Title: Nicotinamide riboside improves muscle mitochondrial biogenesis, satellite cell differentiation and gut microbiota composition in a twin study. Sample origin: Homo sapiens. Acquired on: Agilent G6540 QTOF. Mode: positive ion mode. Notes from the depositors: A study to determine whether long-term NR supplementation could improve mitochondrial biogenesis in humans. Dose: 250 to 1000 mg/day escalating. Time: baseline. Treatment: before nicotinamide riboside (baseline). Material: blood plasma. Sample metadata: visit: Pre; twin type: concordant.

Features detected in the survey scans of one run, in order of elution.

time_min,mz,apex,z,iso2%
0.50,303.233,2.2e3,-,-
0.50,186.149,8.5e2,-,-
0.51,268.174,2.8e3,-,-
0.51,638.333,1.9e3,-,-
0.51,882.433,1.7e3,1,-
0.51,810.410,1.7e3,-,-
0.51,194.118,1.4e3,-,-
0.51,276.196,1.4e3,-,-
0.52,940.473,2.1e3,-,-
0.52,666.336,1.9e3,-,-
0.52,754.385,1.8e3,-,-
0.52,710.360,1.6e3,-,-
0.52,172.133,1.6e3,-,-
0.52,494.262,1.6e3,-,-
0.52,678.331,1.4e3,-,-
0.52,312.326,1.2e3,-,-
0.52,284.116,1.1e3,-,-
0.52,696.347,8.8e2,-,-
0.52,580.301,8.5e2,-,-
0.53,561.290,2.4e3,-,-
0.53,575.257,2.4e3,-,-
0.53,111.117,2.0e3,-,-
0.53,768.398,2.0e3,-,-
0.53,840.420,1.9e3,1,-
0.53,139.123,1.8e3,-,-
0.53,615.246,1.7e3,-,-
0.53,796.399,1.6e3,1,-
0.53,1070.534,1.4e3,-,-
0.53,968.472,1.2e3,-,-
0.53,1057.520,8.9e2,-,-
0.54,318.134,2.7e3,-,-
0.54,884.446,2.0e3,-,-
0.54,898.461,2.0e3,1,-
0.54,1200.601,1.4e3,-,-
0.54,826.408,1.4e3,-,-
0.54,896.447,1.2e3,-,-
0.54,1026.514,1.0e3,-,-
0.54,431.182,8.9e2,-,-
0.54,240.194,7.6e2,-,-
0.55,1028.526,2.1e3,1,-
